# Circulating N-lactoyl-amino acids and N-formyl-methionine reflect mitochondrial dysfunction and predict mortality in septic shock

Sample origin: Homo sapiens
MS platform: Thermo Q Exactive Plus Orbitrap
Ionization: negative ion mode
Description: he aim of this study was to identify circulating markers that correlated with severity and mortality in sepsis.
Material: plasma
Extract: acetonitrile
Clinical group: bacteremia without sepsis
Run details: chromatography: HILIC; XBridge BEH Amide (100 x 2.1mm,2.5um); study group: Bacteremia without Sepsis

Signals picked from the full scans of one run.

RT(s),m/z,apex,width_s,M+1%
317,118.051,9.1e4,6,-
318,96.021,7.1e5,6,-
318,454.092,4.5e5,5,-
318,278.981,4.5e5,5,-
318,183.029,3.9e5,6,-
318,200.986,3.8e5,5,-
318,225.088,3.7e5,6,-
318,187.098,3.0e5,6,-
318,212.075,3.0e5,475,-
318,372.042,2.5e5,5,-
318,181.000,2.3e5,5,-
318,285.002,1.9e5,5,-
318,112.999,1.6e5,8,-
318,87.020,1.6e5,7,-
318,123.008,8.9e4,9,-
318,150.056,5.7e4,6,-
319,211.028,6.4e5,8,-
319,386.060,2.4e5,5,-
319,117.929,2.3e5,6,-
319,153.030,7.7e4,4,-
319,126.905,7.6e4,9,-
319,82.030,7.1e4,7,-
319,157.051,6.6e4,7,-
319,173.082,6.4e4,6,-
320,101.061,9.7e5,20,-
320,322.083,6.6e5,5,-
320,529.250,6.2e5,5,-
320,373.005,6.1e5,5,-
320,171.041,4.9e5,5,-
320,583.312,4.3e5,6,-
320,293.114,4.1e5,5,-
320,193.035,1.9e5,22,-
320,324.093,1.8e5,7,-
320,126.020,1.3e5,6,-
320,337.095,1.2e5,6,-
321,372.130,7.2e5,4,-
321,379.145,6.8e5,4,-
321,359.119,4.4e5,5,-
321,157.062,2.2e5,4,-
321,264.998,2.0e5,5,-
321,159.077,1.9e5,5,-
321,94.981,1.8e5,15,-
321,313.114,1.1e5,6,-
321,143.107,7.7e4,10,-
321,156.001,5.7e4,5,-
323,271.093,1.8e5,5,-
324,269.088,4.1e5,5,-
324,157.055,3.0e5,6,-
324,272.098,2.2e5,5,-
324,225.061,2.0e5,4,-
324,183.060,7.8e4,5,-
325,343.074,5.1e5,6,-
325,200.033,3.7e5,5,-
325,277.033,3.0e5,8,-
325,157.018,2.8e5,7,-
325,238.093,2.7e5,7,-
325,168.991,2.6e5,6,-
325,435.031,2.5e5,6,-
325,233.007,2.5e5,11,-
325,247.022,2.4e5,6,-
325,217.012,2.2e5,6,-
325,283.053,1.2e5,5,-
325,441.051,1.2e5,6,-
325,100.041,7.3e4,19,-
325,113.036,6.8e4,7,-
326,187.001,5.5e5,9,-
326,132.946,3.9e5,13,-
326,244.113,1.2e5,15,-
326,214.049,8.4e4,8,-
326,95.986,8.3e4,7,-
326,267.090,7.9e4,5,-
326,294.960,7.0e4,8,-
326,141.955,6.5e4,7,-
326,492.837,5.6e4,7,-
327,191.056,6.3e5,5,-
327,336.971,6.2e5,8,-
327,238.994,4.5e5,12,-
327,190.011,2.7e5,9,-
327,143.970,2.6e5,8,-
327,532.925,1.7e5,8,-
327,644.799,7.3e4,8,-
327,592.831,6.8e4,6,-
328,686.811,1.1e6,7,27
328,392.880,1.1e6,14,10
328,452.902,8.4e5,8,-
328,588.834,7.5e5,9,12
328,550.877,6.9e5,8,-
328,490.857,6.5e5,13,-
328,744.853,6.2e5,7,25
328,434.948,5.5e5,7,14
328,784.787,5.3e5,7,20
328,237.952,3.9e5,8,-
328,648.854,3.6e5,8,-
328,552.895,3.5e5,6,-
328,604.865,3.5e5,8,14
328,354.924,3.5e5,12,-
328,842.830,3.4e5,6,-
328,436.906,2.8e5,8,-
328,552.877,2.6e5,9,-
328,454.899,2.4e5,12,-
328,882.765,2.4e5,7,23
328,650.851,2.3e5,7,-
328,531.883,2.1e5,7,-
328,492.855,2.0e5,12,-
328,240.952,1.9e5,9,-
328,534.883,1.4e5,9,-
328,412.907,1.4e5,8,-
328,293.919,1.3e5,9,-
328,510.884,1.3e5,7,-
328,199.038,1.2e5,12,-
328,356.922,1.2e5,6,-
328,391.896,1.1e5,9,-
328,340.927,1.0e5,6,-
328,690.808,9.7e4,10,-
328,113.001,8.5e4,10,-
328,629.860,7.2e4,7,-
330,335.930,1.1e6,8,10
330,356.940,5.3e5,8,12
330,108.013,5.0e5,5,-
330,338.929,4.8e5,9,-
330,454.919,4.7e5,8,-
330,238.058,4.2e5,5,-
330,205.989,4.2e5,5,-
330,433.906,3.7e5,9,-
330,134.944,1.5e5,9,-
330,122.960,1.3e5,12,-
330,844.828,1.2e5,6,-
330,338.969,1.2e5,10,-
330,258.964,1.2e5,10,-
330,171.006,1.1e5,13,-
330,748.851,8.6e4,5,-
330,97.965,8.5e4,12,-
330,630.902,8.4e4,5,-
330,314.931,7.5e4,14,-
330,534.923,6.5e4,6,-
330,394.895,6.0e4,9,-
330,353.167,5.1e4,9,-
331,130.051,8.6e5,6,-
331,97.977,4.8e5,13,-
331,678.912,4.6e5,5,-
331,228.028,3.6e5,7,-
331,256.947,3.5e5,14,-
331,187.109,3.1e5,7,-
331,675.902,1.6e5,3,-
331,238.026,1.6e5,5,-
331,680.913,1.1e5,5,-
332,283.994,1.1e6,5,-
332,479.948,9.9e5,5,-
332,342.971,9.7e5,6,-
332,414.008,9.4e5,3,-
332,172.012,8.3e5,6,-
332,514.995,7.9e5,5,-
332,319.041,7.6e5,5,-
332,316.031,6.0e5,3,-
332,440.948,5.9e5,5,-
332,191.006,5.3e5,6,-
332,289.002,5.1e5,5,-
332,175.012,5.0e5,6,-
332,217.051,4.7e5,3,-
332,612.972,4.4e5,3,-
332,170.033,4.4e5,7,-
332,577.926,4.2e5,5,-
332,383.968,3.9e5,5,-
332,92.048,3.6e5,6,-
332,244.994,3.2e5,6,-
332,339.960,3.2e5,5,-
332,169.002,3.0e5,5,-
332,481.946,2.9e5,5,-
332,538.925,2.9e5,5,-
332,484.938,2.1e5,5,-
332,158.069,2.0e5,9,-
332,155.923,2.0e5,8,-
332,620.870,2.0e5,6,-
332,718.848,1.9e5,5,-
332,344.969,1.9e5,5,-
332,442.946,1.7e5,5,-
332,144.006,1.6e5,5,-
332,386.961,1.6e5,3,-
332,156.965,1.6e5,9,-
332,219.051,1.4e5,5,-
332,579.925,1.4e5,5,-
332,285.992,1.0e5,5,-
332,119.045,7.7e4,9,-
332,453.906,6.8e4,12,-
332,129.092,6.0e4,15,-
333,173.053,1.1e6,7,-
333,456.030,5.1e5,3,-
333,147.017,3.0e5,6,-
333,170.043,2.4e5,7,-
333,205.090,2.4e5,5,-
333,326.939,2.4e5,7,-
333,217.042,2.0e5,5,-
333,190.024,1.7e5,5,-
333,172.002,1.6e5,6,-
333,187.997,1.6e5,7,-
333,424.917,1.5e5,7,-
333,213.039,1.1e5,6,-
333,88.012,1.0e5,8,-
333,146.025,7.5e4,25,-
334,265.995,8.7e5,5,-
334,263.094,7.1e5,5,-
334,112.052,6.1e5,12,-
334,363.972,6.0e5,5,-
334,358.053,5.7e5,5,-
334,521.970,5.4e5,6,-
334,91.047,4.3e5,7,-
334,211.024,4.2e5,5,-
334,230.018,4.0e5,6,-
334,157.012,3.5e5,14,-
334,219.038,3.1e5,7,-
334,212.065,2.9e5,5,-
334,328.014,2.5e5,5,-
334,266.054,2.2e5,6,-
334,157.018,2.1e5,10,-
334,131.059,1.9e5,3,-
334,89.038,1.4e5,5,-
334,222.048,1.1e5,6,-
334,171.037,1.0e5,5,-
334,365.135,9.9e4,3,-
334,265.043,9.4e4,5,-
334,96.021,7.5e4,5,-
334,276.131,6.3e4,6,-
335,271.114,1.0e6,8,8
335,310.126,7.7e5,5,-
335,115.051,7.2e5,6,-
335,205.083,4.0e5,5,-
335,371.119,3.5e5,4,-
335,316.145,3.5e5,4,-
335,268.104,3.3e5,8,-
335,149.055,1.9e5,6,-
335,265.075,1.4e5,6,-
335,274.124,1.4e5,7,-
335,139.994,1.3e5,19,-
335,267.090,1.2e5,6,-
335,215.015,7.3e4,15,-
335,120.016,7.0e4,8,-
337,101.061,9.6e5,43,-
337,179.038,7.6e5,7,-
337,311.098,6.2e5,5,-
337,168.078,4.2e5,9,-
337,157.058,2.7e5,5,-
337,221.031,2.6e5,5,-
337,116.978,2.3e5,19,-
337,211.075,2.1e5,6,-
337,156.042,1.3e5,5,-
337,394.859,1.1e5,17,-
337,139.000,9.1e4,16,-
337,154.062,8.8e4,6,-
337,134.047,7.9e4,7,-
337,208.065,6.5e4,6,-
337,196.994,4.7e4,6,-
338,193.035,7.1e5,6,8
338,155.046,5.4e5,6,-
338,252.892,3.6e5,7,-
338,196.926,2.0e5,19,-
338,350.869,1.7e5,7,-
338,296.882,1.1e5,17,-
338,109.041,1.0e5,5,-
338,72.970,9.4e4,5,-
338,448.846,8.3e4,17,-
338,255.110,7.2e4,6,-
338,106.041,6.9e4,8,-
338,492.836,5.0e4,6,-
338,113.036,4.9e4,9,-
338,127.015,4.4e4,6,-
339,199.001,6.3e5,5,-
339,327.152,5.9e5,5,-
339,212.160,5.2e5,5,-
339,191.056,4.8e5,7,-
339,318.096,4.4e5,5,-
339,116.960,4.4e5,7,-
339,236.861,2.9e5,6,-
339,160.949,2.7e5,6,-
339,91.030,2.4e5,6,-
339,286.060,2.1e5,5,-
339,72.993,2.1e5,7,-
339,87.045,1.9e5,7,-
339,334.838,1.5e5,6,-
339,248.973,1.4e5,17,-
339,132.030,1.1e5,5,-
339,150.023,9.9e4,5,-
339,92.026,9.9e4,15,-
339,254.891,8.6e4,5,-
339,141.955,5.0e4,5,-
339,164.071,4.4e4,5,-
340,117.019,1.1e6,5,-
340,216.028,9.9e5,6,-
340,94.981,9.6e5,6,15
340,72.009,7.8e5,5,-
340,203.104,5.0e5,5,-
340,105.019,3.5e5,6,-
340,90.010,7.8e4,26,-
340,138.020,5.7e4,5,-
340,132.020,5.1e4,5,-
341,196.983,6.2e5,5,-
341,430.156,7.1e4,5,-
342,278.986,9.3e5,3,-
342,127.051,8.9e5,5,-
342,442.993,8.5e5,7,-
342,179.038,6.4e5,13,-
342,255.056,5.7e5,6,-
344,171.027,3.5e5,34,-
344,209.054,3.2e5,5,-
344,746.986,2.3e5,8,-
345,731.012,9.9e5,8,-
345,140.992,8.2e5,5,-
345,537.016,7.8e5,13,-
345,116.972,7.3e5,36,-
345,813.015,3.7e5,8,-
345,362.033,3.3e5,5,-
345,97.027,3.2e5,13,-
345,705.985,2.7e5,8,-
345,345.027,2.1e5,8,-
345,895.017,1.7e5,7,-
346,455.014,1.0e6,34,-
346,209.004,9.8e5,34,-
346,484.040,9.6e5,5,-
346,650.053,9.4e5,6,-
346,127.997,8.1e5,6,-
346,566.043,5.4e5,6,-
346,732.056,4.9e5,6,-
346,727.019,4.9e5,9,-
346,657.498,4.3e5,16,-
346,648.046,4.1e5,5,-
346,280.030,2.8e5,6,-
346,754.973,2.5e5,14,-
346,88.563,1.4e5,14,-
347,223.029,8.3e5,20,-
347,305.047,6.7e5,34,-
347,862.003,6.6e5,14,-
347,289.011,3.6e5,23,-
347,554.040,3.4e5,32,-
347,552.058,1.9e5,6,-
348,809.022,5.8e5,11,-
348,873.985,5.5e5,10,-
348,850.023,5.0e5,16,-
348,79.451,4.5e5,10,-
348,144.024,4.2e5,34,-
348,387.060,3.8e5,30,-
348,469.001,3.4e5,13,-
348,304.849,3.2e5,16,-
348,986.012,3.2e5,15,-
348,903.507,2.4e5,7,-
348,125.993,2.1e5,13,-
348,73.002,2.0e5,9,-
348,328.000,1.5e5,13,-
349,387.000,1.1e6,34,-
349,387.006,7.6e5,32,-
349,822.006,6.8e5,16,-
349,717.043,5.7e5,33,-
349,468.995,5.7e5,32,-
349,768.020,4.9e5,15,-
349,390.034,4.6e5,21,-
349,141.933,4.5e5,11,-
349,140.110,4.5e5,7,-
349,223.005,4.5e5,8,-
349,780.503,4.3e5,17,-
349,305.052,3.5e5,15,-
349,472.037,3.4e5,17,-
349,944.007,3.3e5,9,-
349,891.025,3.2e5,14,-
349,741.004,3.0e5,11,-
349,616.019,3.0e5,32,-
349,386.777,2.2e5,7,-
349,659.003,2.2e5,8,-
349,108.007,2.1e5,13,-
350,305.000,5.3e5,33,-
350,932.026,4.7e5,9,-
350,76.257,4.6e5,34,-
350,223.131,4.0e5,18,-
350,799.046,3.8e5,13,-
350,280.979,3.0e5,24,-
350,223.039,2.9e5,5,-
350,304.964,2.7e5,11,-
350,962.051,2.6e5,22,-
350,616.997,2.6e5,18,-
350,387.281,2.5e5,20,-
350,118.969,2.3e5,28,-
350,645.016,2.1e5,6,-
350,70.451,1.7e5,11,-
350,117.259,1.6e5,9,-
352,141.000,7.3e5,7,-
352,534.017,6.6e5,16,-
352,121.044,4.3e5,5,-
352,126.006,2.9e5,14,-
352,973.027,2.6e5,13,-
352,305.084,2.5e5,8,-
352,850.525,2.4e5,13,-
352,701.023,2.1e5,14,-
352,862.505,2.0e5,5,-
352,226.027,1.7e5,21,-
352,691.193,1.6e5,9,-
353,141.935,6.5e5,20,-
353,140.108,6.1e5,15,-
353,141.032,6.0e5,20,-
353,698.500,4.3e5,22,-
353,371.015,2.3e5,33,-
354,719.083,1.1e6,6,-
354,495.056,7.6e5,6,-
354,128.035,6.4e5,6,-
